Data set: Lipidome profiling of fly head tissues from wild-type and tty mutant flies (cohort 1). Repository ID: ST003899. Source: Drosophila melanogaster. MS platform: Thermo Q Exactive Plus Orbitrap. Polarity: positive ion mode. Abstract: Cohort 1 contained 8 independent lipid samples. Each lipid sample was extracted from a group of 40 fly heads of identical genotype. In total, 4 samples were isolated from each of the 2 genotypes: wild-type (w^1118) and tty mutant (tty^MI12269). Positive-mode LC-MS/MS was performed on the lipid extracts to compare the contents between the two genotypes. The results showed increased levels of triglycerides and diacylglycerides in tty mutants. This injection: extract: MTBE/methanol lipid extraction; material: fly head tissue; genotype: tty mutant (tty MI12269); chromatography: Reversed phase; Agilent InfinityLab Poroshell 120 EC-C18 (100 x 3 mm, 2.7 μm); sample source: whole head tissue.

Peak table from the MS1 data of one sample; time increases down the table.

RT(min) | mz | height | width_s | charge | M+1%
13.46 | 752.607 | 6.6e5 | 12 | - | -
13.46 | 715.915 | 2.0e5 | 9 | - | -
13.46 | 717.137 | 1.9e5 | 11 | - | -
13.47 | 714.588 | 2.3e5 | 7 | - | -
13.47 | 576.473 | 1.5e5 | 4 | - | -
13.48 | 706.557 | 5.5e5 | 9 | - | -
13.48 | 549.474 | 2.7e5 | 6 | - | -
13.48 | 524.504 | 1.4e5 | 8 | - | -
13.49 | 807.570 | 3.6e5 | 11 | - | -
13.49 | 731.570 | 2.2e5 | 15 | - | -
13.51 | 797.596 | 3.8e5 | 4 | - | -
13.51 | 519.441 | 2.7e5 | 11 | - | -
13.51 | 708.576 | 2.6e5 | 7 | - | -
13.51 | 583.476 | 2.4e5 | 10 | - | -
13.51 | 537.451 | 1.6e5 | 5 | - | -
13.51 | 785.286 | 9.7e4 | 6 | - | -
13.52 | 818.645 | 6.6e5 | 9 | 1 | 20
13.52 | 754.477 | 1.4e5 | 5 | - | -
13.53 | 554.514 | 5.9e5 | 11 | - | -
13.53 | 718.572 | 2.5e5 | 4 | - | -
13.53 | 315.122 | 1.6e5 | 17 | - | -
13.53 | 724.527 | 1.5e5 | 8 | - | -
13.54 | 796.593 | 5.4e5 | 9 | - | -
13.55 | 726.587 | 5.2e5 | 11 | 1 | 43
13.55 | 507.441 | 3.3e5 | 10 | - | -
13.55 | 576.492 | 2.7e5 | 11 | - | -
13.55 | 312.261 | 1.3e5 | 5 | - | -
13.55 | 434.085 | 1.1e5 | 3 | - | -
13.56 | 765.523 | 6.6e5 | 12 | - | -
13.56 | 811.603 | 2.4e5 | 8 | - | -
13.56 | 650.512 | 1.8e5 | 7 | - | -
13.56 | 719.577 | 1.8e5 | 4 | - | -
13.57 | 582.473 | 4.5e5 | 10 | - | -
13.57 | 770.613 | 3.9e5 | 9 | 1 | 70
13.57 | 707.531 | 2.2e5 | 5 | - | -
13.57 | 677.560 | 2.2e5 | 5 | - | -
13.57 | 787.532 | 1.3e5 | 5 | - | -
13.57 | 602.523 | 4.0e5 | 13 | - | -
13.57 | 778.559 | 2.8e5 | 14 | - | -
13.57 | 472.509 | 1.9e5 | 9 | - | -
13.58 | 810.601 | 4.7e5 | 11 | - | -
13.58 | 829.643 | 4.3e5 | 13 | - | -
13.58 | 818.590 | 2.1e5 | 3 | - | -
13.58 | 709.581 | 1.6e5 | 6 | - | -
13.58 | 449.330 | 1.5e5 | 4 | - | -
13.58 | 563.504 | 1.4e5 | 5 | - | -
13.59 | 603.500 | 1.7e5 | 5 | - | -
13.59 | 533.884 | 1.3e5 | 6 | - | -
13.60 | 602.505 | 2.2e5 | 18 | - | -
13.60 | 544.485 | 2.2e5 | 10 | - | -
13.61 | 726.544 | 4.6e5 | 8 | - | -
13.61 | 776.663 | 1.4e5 | 4 | - | -
13.62 | 576.481 | 2.1e5 | 7 | - | -
13.62 | 557.533 | 1.6e5 | 6 | - | -
13.62 | 520.500 | 1.2e5 | 4 | - | -
13.63 | 405.409 | 6.5e5 | 11 | - | -
13.63 | 676.528 | 5.9e5 | 10 | 1 | 51
13.63 | 711.542 | 5.3e5 | 9 | 1 | 47
13.63 | 766.526 | 2.6e5 | 9 | - | -
13.63 | 830.646 | 2.1e5 | 13 | - | -
13.63 | 548.525 | 2.1e5 | 6 | - | -
13.63 | 672.551 | 1.8e5 | 7 | - | -
13.63 | 602.495 | 1.8e5 | 3 | - | -
13.63 | 603.525 | 1.4e5 | 7 | - | -
13.63 | 430.888 | 1.2e5 | 6 | - | -
13.64 | 525.451 | 1.8e5 | 10 | - | -
13.64 | 790.679 | 1.7e5 | 10 | - | -
13.65 | 601.504 | 4.2e5 | 5 | - | -
13.65 | 387.398 | 2.7e5 | 8 | - | -
13.65 | 539.350 | 1.9e5 | 8 | - | -
13.65 | 769.556 | 1.6e5 | 5 | - | -
13.66 | 671.548 | 2.8e5 | 10 | - | -
13.66 | 459.424 | 2.5e5 | 11 | - | -
13.67 | 798.600 | 6.4e5 | 8 | 1 | 52
13.67 | 746.614 | 3.9e5 | 8 | - | -
13.67 | 406.412 | 2.5e5 | 11 | - | -
13.67 | 727.547 | 2.1e5 | 11 | - | -
13.67 | 710.592 | 1.8e5 | 6 | - | -
13.67 | 761.252 | 1.4e5 | 8 | - | -
13.68 | 701.559 | 6.3e5 | 8 | 1 | 47
13.68 | 535.433 | 4.0e5 | 6 | 1 | 43
13.68 | 533.487 | 3.9e5 | 7 | - | -
13.68 | 768.553 | 2.1e5 | 12 | - | -
13.69 | 443.273 | 6.6e5 | 9 | 1 | 37
13.69 | 818.590 | 1.9e5 | 4 | - | -
13.69 | 548.530 | 1.5e5 | 6 | - | -
13.70 | 569.497 | 5.5e5 | 12 | - | -
13.70 | 466.434 | 3.5e5 | 11 | - | -
13.70 | 577.503 | 3.0e5 | 3 | - | -
13.70 | 325.195 | 2.1e5 | 7 | - | -
13.70 | 549.518 | 1.6e5 | 7 | - | -
13.70 | 549.488 | 7.9e4 | 5 | - | -
13.70 | 694.529 | 4.9e5 | 9 | - | -
13.70 | 601.495 | 3.8e5 | 5 | - | -
13.70 | 558.509 | 3.4e5 | 8 | - | -
13.70 | 745.593 | 3.2e5 | 3 | - | -
13.70 | 447.420 | 3.1e5 | 5 | - | -
13.70 | 484.463 | 1.5e5 | 4 | - | -
13.70 | 329.005 | 1.5e5 | 4 | - | -
13.70 | 601.559 | 1.4e5 | 6 | - | -
13.71 | 714.543 | 5.3e5 | 11 | 1 | 50
13.71 | 613.181 | 4.4e5 | 10 | 1 | 37
13.71 | 578.496 | 3.1e5 | 3 | - | -
13.71 | 579.526 | 2.4e5 | 11 | - | -
13.71 | 337.346 | 1.6e5 | 10 | - | -
13.71 | 579.508 | 1.3e5 | 8 | - | -
13.72 | 600.556 | 2.2e5 | 12 | - | -
13.73 | 806.646 | 3.3e5 | 10 | - | -
13.73 | 821.665 | 1.7e5 | 10 | - | -
13.73 | 964.781 | 1.7e5 | 10 | - | -
13.74 | 545.461 | 2.7e5 | 10 | - | -
13.75 | 719.151 | 1.7e5 | 13 | - | -
13.75 | 717.933 | 9.3e4 | 7 | - | -
13.76 | 805.643 | 6.7e5 | 11 | - | -
13.76 | 562.519 | 1.6e5 | 8 | - | -
13.77 | 820.662 | 5.3e5 | 10 | - | -
13.77 | 550.218 | 4.1e5 | 7 | - | -
13.77 | 559.503 | 3.9e5 | 8 | - | -
13.77 | 584.525 | 2.7e5 | 7 | - | -
13.78 | 750.591 | 6.4e5 | 12 | - | -
13.78 | 756.494 | 1.3e5 | 3 | - | -
13.78 | 308.279 | 9.3e4 | 4 | - | -
13.79 | 318.891 | 8.0e4 | 4 | - | -
13.80 | 523.463 | 2.4e5 | 4 | - | -
13.80 | 626.572 | 2.2e5 | 10 | - | -
13.80 | 548.522 | 1.9e5 | 6 | - | -
13.80 | 772.611 | 1.4e5 | 3 | - | -
13.80 | 551.218 | 1.3e5 | 11 | - | -
13.80 | 585.528 | 1.1e5 | 4 | - | -
13.80 | 503.450 | 1.0e5 | 6 | - | -
13.80 | 803.627 | 9.8e4 | 5 | - | -
13.81 | 578.509 | 3.5e5 | 8 | - | -
13.81 | 809.585 | 3.4e5 | 7 | - | -
13.83 | 314.277 | 1.8e5 | 13 | - | -
13.83 | 627.576 | 1.2e5 | 6 | - | -
13.83 | 770.605 | 6.0e5 | 13 | 1 | 55
13.83 | 540.471 | 5.2e5 | 7 | - | -
13.83 | 808.582 | 5.1e5 | 12 | - | -
13.83 | 570.473 | 5.0e5 | 9 | 1 | 47
13.83 | 717.919 | 1.1e5 | 9 | - | -
13.84 | 603.508 | 4.7e5 | 9 | - | -
13.84 | 540.535 | 4.3e5 | 11 | - | -
13.84 | 463.346 | 1.3e5 | 10 | - | -
13.84 | 937.753 | 1.2e5 | 6 | - | -
13.85 | 832.662 | 2.7e5 | 12 | - | -
13.85 | 745.199 | 1.4e5 | 11 | - | -
13.85 | 708.544 | 1.2e5 | 4 | - | -
13.85 | 549.479 | 7.5e4 | 5 | - | -
13.86 | 509.457 | 4.5e5 | 10 | 1 | 54
13.86 | 604.523 | 2.6e5 | 13 | - | -
13.86 | 799.612 | 1.9e5 | 7 | - | -
13.86 | 887.721 | 1.2e5 | 9 | - | -
13.87 | 720.589 | 2.0e5 | 4 | - | -
13.87 | 564.535 | 1.9e5 | 13 | - | -
13.87 | 527.467 | 1.9e5 | 12 | - | -
13.87 | 578.495 | 1.7e5 | 9 | - | -
13.88 | 633.529 | 5.2e5 | 10 | - | -
13.88 | 813.619 | 4.5e5 | 13 | - | -
13.88 | 817.643 | 1.6e5 | 15 | - | -
13.88 | 432.885 | 1.5e5 | 18 | - | -
13.88 | 318.191 | 1.2e5 | 14 | - | -
13.88 | 588.515 | 1.1e5 | 3 | - | -
13.88 | 640.587 | 1.0e5 | 5 | - | -
13.89 | 831.659 | 6.2e5 | 13 | - | -
13.89 | 561.449 | 2.8e5 | 11 | - | -
13.89 | 538.539 | 2.4e5 | 7 | - | -
13.89 | 327.008 | 1.9e5 | 13 | - | -
13.89 | 676.529 | 7.8e4 | 3 | - | -
13.89 | 594.509 | 4.6e5 | 13 | - | -
13.89 | 603.520 | 4.2e5 | 5 | - | -
13.89 | 416.446 | 3.7e5 | 9 | - | -
13.89 | 588.522 | 2.5e5 | 5 | - | -
13.89 | 597.492 | 1.2e5 | 12 | - | -
13.90 | 588.543 | 4.1e5 | 12 | 1 | 27
13.90 | 558.473 | 1.6e5 | 9 | - | -
13.90 | 442.462 | 1.1e5 | 7 | - | -
13.90 | 434.021 | 1.0e5 | 3 | - | -
13.91 | 604.538 | 5.4e5 | 13 | - | -
13.91 | 604.509 | 2.1e5 | 6 | - | -
13.91 | 587.508 | 1.6e5 | 10 | - | -
13.91 | 653.590 | 1.2e5 | 8 | - | -
13.92 | 537.536 | 5.5e5 | 14 | - | -
13.92 | 565.483 | 5.1e5 | 7 | - | -
13.92 | 587.465 | 2.5e5 | 9 | - | -
13.92 | 755.621 | 1.1e5 | 10 | - | -
13.93 | 830.683 | 4.3e5 | 11 | 1 | 44
13.93 | 717.562 | 3.7e5 | 7 | - | -
13.93 | 587.521 | 2.7e5 | 13 | - | -
13.93 | 534.524 | 1.6e5 | 10 | - | -
13.94 | 800.616 | 6.7e5 | 16 | 1 | 55
13.94 | 679.546 | 6.6e5 | 9 | - | -
13.94 | 547.528 | 6.4e5 | 10 | 1 | 25
13.94 | 751.544 | 5.3e5 | 13 | - | -
13.94 | 552.535 | 4.8e5 | 9 | 1 | 35
13.94 | 816.667 | 3.2e5 | 10 | - | -
13.94 | 772.629 | 2.9e5 | 6 | - | -
13.94 | 596.489 | 2.6e5 | 9 | - | -
13.94 | 595.513 | 2.5e5 | 6 | - | -
13.94 | 546.501 | 2.1e5 | 13 | - | -
13.94 | 492.405 | 1.4e5 | 4 | - | -
